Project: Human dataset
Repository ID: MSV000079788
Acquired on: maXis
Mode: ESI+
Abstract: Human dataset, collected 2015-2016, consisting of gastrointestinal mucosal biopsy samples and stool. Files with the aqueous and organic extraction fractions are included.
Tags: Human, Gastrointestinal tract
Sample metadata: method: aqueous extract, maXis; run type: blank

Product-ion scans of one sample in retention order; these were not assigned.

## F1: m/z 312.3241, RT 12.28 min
over 50%: [312.323]
4 to 15%: [310.307 254.138 210.836 198.129 190.144 183.997 173.129 159.118 158.149 149.133 126.979 116.107 111.076]

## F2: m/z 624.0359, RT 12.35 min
over 50%: [622.034]
4 to 15%: [558.019 540.008 477.992]
up to 4%: [624.037 541.011 475.996 457.985 455.988 415.975 413.978 393.972 351.961 331.955]

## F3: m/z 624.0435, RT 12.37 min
over 50%: [622.040]
4 to 15%: [540.015 477.996]
up to 4%: [624.043 558.025 541.016 475.999 455.995 415.978 413.982 393.976 351.965 331.958 289.946]

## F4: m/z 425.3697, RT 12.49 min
over 50%: [425.373 174.994]
15 to 50%: [359.215 203.027 201.003 191.006 189.010 185.019 184.988 181.057 173.014 171.000 140.004 118.968]

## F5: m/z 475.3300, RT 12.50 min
over 50%: [475.332]
4 to 15%: [473.413 473.375 432.387 374.818 355.227 251.050 232.930 211.189 209.131 181.159 172.126 159.031 145.020]

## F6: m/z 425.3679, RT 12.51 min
over 50%: [425.370]
15 to 50%: [379.225 341.201 213.046 203.021 189.012 177.007 175.001 173.015 172.997 171.002 167.037 160.995 159.001]

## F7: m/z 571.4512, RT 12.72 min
over 50%: [571.450]
4 to 15%: [569.489 522.692 520.694 503.395 486.691 421.085 363.285 348.790 269.822 257.142 185.998 162.914 153.054]

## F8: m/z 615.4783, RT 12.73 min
over 50%: [615.481]
4 to 15%: [613.455 570.525 558.014 488.293 387.730 343.236 325.984 318.211 301.135 254.120 177.136 172.834 56.896]

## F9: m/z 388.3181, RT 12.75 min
over 50%: [149.023]
15 to 50%: [129.054 105.073 101.063]
4 to 15%: [312.827 241.137 215.987 211.879 195.177 167.032 152.980 143.993 137.138 106.073]

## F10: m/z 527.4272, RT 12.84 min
over 50%: [527.426]
4 to 15%: [509.405 508.504 430.067 420.724 357.130 331.171 329.011 283.959 270.163 252.912 219.046 206.755 170.058]

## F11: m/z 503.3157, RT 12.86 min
over 50%: [503.312]
15 to 50%: [184.888]
4 to 15%: [501.331 475.334 407.695 392.211 320.885 302.221 289.283 271.180 191.183 115.997 114.978 85.117]

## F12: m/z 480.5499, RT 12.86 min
over 50%: [480.551]
15 to 50%: [478.289 289.212 151.145]
4 to 15%: [438.369 387.107 381.268 375.155 371.353 323.201 233.043 231.123 154.927 114.112]

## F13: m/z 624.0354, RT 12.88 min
over 50%: [622.033]
4 to 15%: [558.019 540.008 477.990]
up to 4%: [624.035 541.010 475.995 455.989 415.973 413.978 393.973 351.960 331.955 289.943]

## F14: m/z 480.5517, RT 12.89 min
over 50%: [480.552]
4 to 15%: [478.344 284.819 256.062 217.165 217.056 207.033 206.096 203.153 176.997 172.117 167.103 159.029 101.073]

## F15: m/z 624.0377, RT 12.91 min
over 50%: [622.033]
4 to 15%: [540.009 477.991]
up to 4%: [624.036 558.019 541.010 475.995 455.990 415.974 413.978 393.973 351.961 331.955 289.943]

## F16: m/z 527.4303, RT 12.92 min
over 50%: [527.430]
4 to 15%: [525.425 509.402 507.507 507.411 497.335 415.256 366.025 355.046 266.157 253.115 242.904 181.050 95.085]

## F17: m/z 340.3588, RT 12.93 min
over 50%: [340.358]
4 to 15%: [338.343 297.167 284.329 214.226 200.203 195.054 177.169 156.983 133.105 131.008 124.034 121.079 102.093]

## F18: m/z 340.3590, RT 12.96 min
over 50%: [340.360]
4 to 15%: [338.343 296.147 284.105 271.172 263.847 229.007 160.057 142.019 140.005 116.105 111.991 102.092 88.075]

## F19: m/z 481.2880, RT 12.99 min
over 50%: [481.287]
4 to 15%: [479.325 478.957 462.680 441.314 431.048 301.153 261.904 235.057 202.113 184.898 169.049 99.087 50.066]

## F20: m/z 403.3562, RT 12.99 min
over 50%: [403.359 117.961]
15 to 50%: [393.974 346.999 331.958 254.925 245.942 187.007 167.937 163.034 149.023 131.973 116.972 115.966]

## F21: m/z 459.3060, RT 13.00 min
over 50%: [347.179 291.117 235.054]
15 to 50%: [348.183 292.127 236.055]
4 to 15%: [457.313 413.218 313.206 271.129 159.023 147.116 115.134 94.960]

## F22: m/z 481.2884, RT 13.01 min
over 50%: [481.289]
4 to 15%: [444.348 441.296 392.738 348.189 324.977 302.026 243.191 234.190 206.014 182.058 158.965 148.943 125.106]

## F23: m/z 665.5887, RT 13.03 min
over 50%: [369.314 351.303 115.089]
15 to 50%: [665.588 353.289 352.293 333.292 237.223 116.070]
4 to 15%: [411.365 370.313 159.077 141.067 135.122]

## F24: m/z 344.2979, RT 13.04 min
over 50%: [344.298]
4 to 15%: [341.358 330.279 329.274 328.269 273.210 272.251 272.206 152.199]
up to 4%: [288.232 263.912 258.183 173.991 143.864]

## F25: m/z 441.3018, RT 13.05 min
over 50%: [438.506]
15 to 50%: [441.297 439.509 439.380 394.403 270.318]
4 to 15%: [395.400 289.969 262.793 187.008 185.890 184.892 164.134 130.165]

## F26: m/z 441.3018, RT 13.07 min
over 50%: [441.299 438.505]
15 to 50%: [439.509 439.381]
4 to 15%: [412.165 351.208 339.194 327.149 278.070 270.315 215.260 214.253 158.975 107.057]

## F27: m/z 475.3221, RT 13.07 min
over 50%: [475.321]
4 to 15%: [432.094 429.367 427.832 402.094 347.178 342.780 308.982 235.070 221.207 136.122 135.119 115.966 107.078]

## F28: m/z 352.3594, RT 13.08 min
over 50%: [352.359]
4 to 15%: [350.115 298.108 284.335 284.294 216.010 212.093 181.123 152.987 148.092 142.123 123.084 111.124 110.108]

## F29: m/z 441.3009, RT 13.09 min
over 50%: [441.300 438.508]
15 to 50%: [439.511 439.375 315.160]
4 to 15%: [430.269 395.409 378.386 377.397 312.120 269.322 242.288 143.994 81.885]

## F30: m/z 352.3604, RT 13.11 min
over 50%: [352.360]
4 to 15%: [344.003 284.300 247.894 230.155 225.200 225.039 205.017 197.114 159.080 158.995 154.985 148.972 130.997]

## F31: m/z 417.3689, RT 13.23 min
over 50%: [149.023]
15 to 50%: [417.368]
4 to 15%: [150.026]
up to 4%: [347.250 227.055 226.049 217.041 177.052 172.112 153.055 121.025 116.074 107.087 53.011]

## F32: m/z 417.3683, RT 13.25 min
over 50%: [149.023]
15 to 50%: [417.368]
4 to 15%: [150.029 121.027 116.054]
up to 4%: [387.734 377.092 307.217 272.201 253.173 232.069 191.031 133.975 129.068]

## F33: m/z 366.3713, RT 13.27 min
over 50%: [366.372]
4 to 15%: [330.981 323.155 210.187 201.159 184.892 169.022 160.906 158.950 143.000 134.974 128.143 100.112 57.967]

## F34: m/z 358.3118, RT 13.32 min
over 50%: [358.311]
15 to 50%: [343.283 342.278]
4 to 15%: [311.199 282.293 258.187 245.181 195.003 184.187 171.117 132.973 131.005 116.054 77.038]

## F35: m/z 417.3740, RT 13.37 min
over 50%: [149.024]
15 to 50%: [417.370 365.249 309.200 196.983 143.966 112.042]
4 to 15%: [377.212 301.792 251.116 199.176 173.986 151.098 137.009]

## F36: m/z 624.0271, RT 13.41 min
over 50%: [622.024]
4 to 15%: [540.000 477.985]
up to 4%: [624.027 558.011 541.003 475.988 455.982 415.968 413.973 393.967 351.957 331.950 289.940]

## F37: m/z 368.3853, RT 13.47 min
over 50%: [368.385]
15 to 50%: [366.369 130.159]
4 to 15%: [353.287 326.336 312.319 311.943 198.061 159.048 158.996 147.112 145.060 113.094 112.111]

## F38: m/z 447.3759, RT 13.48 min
over 50%: [149.021]
15 to 50%: [445.400]
4 to 15%: [445.328 445.266 401.384 243.937 224.068 219.179 214.851 205.963 184.888 162.906 157.101 145.089]

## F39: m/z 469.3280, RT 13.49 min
over 50%: [469.328 467.539 466.534]
4 to 15%: [467.409 466.442 465.494 329.171 270.314 225.178 214.250 172.115 171.006 159.009 121.106]

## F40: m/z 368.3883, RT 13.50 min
over 50%: [368.388]
15 to 50%: [326.338 312.325 130.161 116.055]
4 to 15%: [298.187 284.287 236.190 228.227 209.019 176.983 159.079 124.084 99.867]

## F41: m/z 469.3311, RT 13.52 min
over 50%: [469.330 467.540 466.537]
15 to 50%: [329.175 298.350]
4 to 15%: [467.266 431.382 423.733 416.314 244.200 242.297 183.116 176.987 130.999]

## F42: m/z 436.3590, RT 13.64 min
over 50%: [306.221]
15 to 50%: [418.345 365.265 364.266 347.417 324.235 307.222]
4 to 15%: [424.662 419.352 349.183 284.292 217.036 184.987 98.986]

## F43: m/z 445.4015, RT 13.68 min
over 50%: [445.403]
15 to 50%: [443.337 149.025]
4 to 15%: [422.169 418.197 376.302 334.046 312.104 302.004 227.061 213.059 150.025 111.079 97.102]

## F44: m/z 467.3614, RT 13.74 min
over 50%: [467.364 465.410 287.177 284.961]
15 to 50%: [407.247 363.279 361.674 299.080 235.150 187.003 171.832 171.028 158.958 137.103]

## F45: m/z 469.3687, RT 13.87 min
over 50%: [469.368]
15 to 50%: [287.170]
4 to 15%: [467.529 466.521 466.437 434.017 410.810 354.277 298.335 288.171 212.260 210.083 159.116 104.969]

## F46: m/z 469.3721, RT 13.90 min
over 50%: [469.371 287.170]
15 to 50%: [288.172]
4 to 15%: [467.530 466.530 201.149 184.887]
up to 4%: [461.654 339.121 327.153 166.982 149.037 116.051 104.970]

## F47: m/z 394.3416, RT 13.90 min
over 50%: [394.341]
4 to 15%: [323.255 322.244 135.101 134.096]
up to 4%: [352.696 253.171 251.173 218.843 195.067 149.023 130.996 107.063 88.988]

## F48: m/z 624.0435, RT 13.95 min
over 50%: [622.040]
4 to 15%: [558.026 540.015 477.995 393.977]
up to 4%: [624.043 541.017 476.000 455.993 415.977 413.983 351.966 331.960 289.946]

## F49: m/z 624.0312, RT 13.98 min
over 50%: [622.028]
4 to 15%: [558.015 540.005 477.988]
up to 4%: [624.032 541.007 475.991 455.985 415.972 413.976 393.969 331.952 289.941]

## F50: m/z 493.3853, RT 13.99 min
over 50%: [493.388 491.305 381.258 269.132 256.146]
15 to 50%: [474.170 407.343 402.802 327.227 243.277 207.026 155.826 154.086 143.088]

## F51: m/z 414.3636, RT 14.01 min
over 50%: [414.364]
15 to 50%: [412.345 116.050]
4 to 15%: [398.216 396.315 371.233 358.886 301.123 272.166 259.198 246.178 239.961 189.068 154.128]

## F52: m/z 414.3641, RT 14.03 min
over 50%: [414.363]
15 to 50%: [246.180]
4 to 15%: [412.351 411.482 371.198 264.124 245.177 184.885 177.058 162.036 143.068 119.080 116.053 101.064]

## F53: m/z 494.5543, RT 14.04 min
over 50%: [494.553]
15 to 50%: [491.428 158.959]
4 to 15%: [393.222 298.334 270.309 241.185 228.935 214.243 179.101 167.171 158.980 119.087 106.067]

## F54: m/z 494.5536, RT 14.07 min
over 50%: [494.555]
15 to 50%: [492.283]
4 to 15%: [492.329 456.402 408.793 385.811 318.790 242.280 241.175 234.745 228.952 226.125 158.955 137.098]

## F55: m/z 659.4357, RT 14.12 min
over 50%: [659.435]
4 to 15%: [657.422 649.523 516.329 491.255 480.959 408.942 379.195 352.249 351.208 343.890 311.126 226.944 174.066]

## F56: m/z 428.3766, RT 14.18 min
over 50%: [428.377]
15 to 50%: [426.361]
4 to 15%: [426.424 413.366 412.332 362.346 327.211 251.101 231.111 229.145 199.024 151.107 146.909 117.959]

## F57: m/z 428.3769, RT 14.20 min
over 50%: [428.377]
4 to 15%: [426.363 418.901 383.281 332.973 313.136 305.234 259.123 255.053 247.191 246.179 231.162 227.964 175.988]

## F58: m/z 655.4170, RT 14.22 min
over 50%: [655.415 460.284]
15 to 50%: [461.285 445.260]
4 to 15%: [478.288 447.273 446.264 443.277 417.225 255.126]
up to 4%: [479.320 447.302 362.914 315.292]

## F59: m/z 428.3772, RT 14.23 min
over 50%: [428.378]
4 to 15%: [426.363 247.180 246.182]
up to 4%: [394.357 393.237 338.140 244.160 235.111 233.070 232.061 166.983 162.044 158.959]

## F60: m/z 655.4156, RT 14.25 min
over 50%: [655.416 460.282]
15 to 50%: [461.290 445.263 162.052]
4 to 15%: [538.776 419.247 330.967 287.153 228.135 217.188 203.040 191.998 158.959]

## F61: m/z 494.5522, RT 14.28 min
over 50%: [494.554]
15 to 50%: [491.290]
4 to 15%: [486.716 418.661 406.332 380.744 276.941 259.120 256.054 185.157 184.884 176.062 158.960 109.097]

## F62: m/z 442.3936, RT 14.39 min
over 50%: [442.392]
4 to 15%: [440.379 341.042 327.216 246.179 241.163 239.133 209.095 206.891 190.899 170.960 162.949 146.010 124.081]

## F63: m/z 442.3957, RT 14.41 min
over 50%: [442.392]
4 to 15%: [440.370 439.489 373.138 356.322 327.223 315.175 308.159 241.021 239.007 189.005 172.126 171.116 168.031]

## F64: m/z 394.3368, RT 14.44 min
over 50%: [394.340]
15 to 50%: [323.250 158.959 134.095]
4 to 15%: [380.268 379.203 349.114 324.263 319.351 302.235 284.237 250.145 118.931 101.072]

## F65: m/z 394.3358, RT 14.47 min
over 50%: [394.337]
15 to 50%: [158.959]
4 to 15%: [355.385 349.288 349.218 324.259 324.122 249.080 186.068 178.129 137.970 135.103 134.093 109.029]

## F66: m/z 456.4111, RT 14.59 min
over 50%: [456.411]
4 to 15%: [454.400 413.232 365.143 333.030 314.892 314.374 285.174 255.048 251.982 189.052 171.116 158.961 149.012]

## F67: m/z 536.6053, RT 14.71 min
over 50%: [536.601]
15 to 50%: [426.798 162.049]
4 to 15%: [471.806 408.812 295.785 271.150 265.947 233.066 176.081 111.115 107.965 107.083 96.926]

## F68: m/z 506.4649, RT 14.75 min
over 50%: [506.466]
15 to 50%: [504.451]
4 to 15%: [435.372 336.265 322.248 308.228 174.995 130.027]
up to 4%: [504.274 363.290 327.226 191.117 171.060 96.126]

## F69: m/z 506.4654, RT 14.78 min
over 50%: [506.467 504.449]
15 to 50%: [327.221 308.235]
4 to 15%: [478.044 435.376 385.320 337.264 337.126 336.264 279.070 268.968 228.042 133.100]

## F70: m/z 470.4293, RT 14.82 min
over 50%: [470.431]
4 to 15%: [468.476 468.414 467.540 346.256 295.086 284.033 261.067 246.180 172.987 163.002 162.042 158.960 151.009]

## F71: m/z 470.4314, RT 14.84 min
over 50%: [470.430]
4 to 15%: [467.518 454.406 424.406 371.149 351.947 301.206 269.037 226.858 195.051 167.834 162.046 158.963 116.053]

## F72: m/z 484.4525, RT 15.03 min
over 50%: [484.453]
4 to 15%: [482.434 418.161 417.259 403.835 352.417 351.250 345.230 315.199 230.157 215.059 170.967 146.909 93.071]

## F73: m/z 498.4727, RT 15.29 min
over 50%: [498.469]
4 to 15%: [408.180 408.136 330.183 328.243 327.228 325.211 240.967 213.933 210.060 184.894 162.050 159.997 158.967]

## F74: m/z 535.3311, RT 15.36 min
over 50%: [535.331]
15 to 50%: [533.491 301.216 162.051]
4 to 15%: [531.539 323.045 321.244 316.201 232.108 199.005 196.852 184.070 163.006 124.134]

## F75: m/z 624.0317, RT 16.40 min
over 50%: [622.029]
4 to 15%: [540.005]
up to 4%: [624.032 558.015 541.007 477.988 475.993 455.987 415.971 413.975 393.969 351.958 331.952]

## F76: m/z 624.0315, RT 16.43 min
over 50%: [622.029]
4 to 15%: [540.005 477.988]
up to 4%: [624.031 558.013 541.007 475.993 455.988 415.971 413.974 393.969 351.959 331.953 289.941]

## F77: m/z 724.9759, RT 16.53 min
over 50%: [703.955 701.957]
15 to 50%: [711.957 702.959 681.952 201.086]
4 to 15%: [724.968 684.950 665.967 663.948 602.017 239.941 214.916 204.773]

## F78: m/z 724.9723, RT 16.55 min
over 50%: [703.960 701.955]
15 to 50%: [711.945 702.960 683.950]
4 to 15%: [714.230 603.023 595.559 589.790 565.314 563.170 554.880 550.599 434.815]

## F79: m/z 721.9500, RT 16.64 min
over 50%: [701.958]
15 to 50%: [711.945 661.953 637.938 622.016 232.927 152.060]
4 to 15%: [681.957 582.015 528.570 261.920 214.992 214.916 136.071]

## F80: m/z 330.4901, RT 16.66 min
over 50%: [264.873 246.857 208.880 200.867 190.871 172.862]
15 to 50%: [282.879 248.908 230.892 226.892 218.866 189.872 180.890 174.901]

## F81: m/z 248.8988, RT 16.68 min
over 50%: [115.958]
15 to 50%: [165.111 156.888 133.968 124.085 113.966]
4 to 15%: [204.938 187.870 179.874 166.155 158.960 148.093 133.875 114.969]

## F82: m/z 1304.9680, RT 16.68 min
over 50%: [701.957]
15 to 50%: [711.948 703.956 683.947]
4 to 15%: [1304.962 847.034 724.982 713.956 705.964 704.955 702.959 685.941 684.960 622.022]

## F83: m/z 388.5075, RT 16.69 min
over 50%: [115.960]
15 to 50%: [375.964 375.052 373.990 355.953 343.201 311.948 295.980 292.917 292.829 261.155 163.041 145.015 133.973]

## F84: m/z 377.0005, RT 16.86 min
over 50%: [115.960]
15 to 50%: [355.190 351.953 337.174 335.164 333.148 331.948 329.946 292.811 281.091 263.095 247.930 133.969 114.962]

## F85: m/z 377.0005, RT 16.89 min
over 50%: [115.959]
15 to 50%: [357.203 355.195 353.955 353.180 351.953 337.174 335.165 311.947 309.955 268.986 247.932 179.051 133.969]

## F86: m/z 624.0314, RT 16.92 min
over 50%: [622.029]
4 to 15%: [540.004 477.987]
up to 4%: [624.032 558.014 541.006 475.991 455.985 415.970 413.974 393.968 351.959 331.952]

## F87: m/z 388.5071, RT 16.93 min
over 50%: [115.959]
15 to 50%: [331.953 326.978 311.944 275.826 264.868 248.911 247.934 246.921 208.883 133.968 113.963]
4 to 15%: [292.991 158.987]

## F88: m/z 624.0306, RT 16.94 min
over 50%: [622.029]
4 to 15%: [558.014 540.004 477.987]
up to 4%: [624.031 541.006 475.991 455.985 415.970 413.975 393.968 351.958 331.951 289.942]

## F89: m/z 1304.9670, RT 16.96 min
over 50%: [701.958]
15 to 50%: [711.954 703.957 702.964]
4 to 15%: [1304.952 723.984 713.955 702.061 685.943 683.950]
up to 4%: [712.954 684.950 622.034 582.013]

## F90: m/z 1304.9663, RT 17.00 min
over 50%: [701.956]
15 to 50%: [711.950 703.953 702.958 683.948]
4 to 15%: [1304.976 713.953 704.954]
up to 4%: [785.015 685.936 684.952 681.944 663.931 622.023]
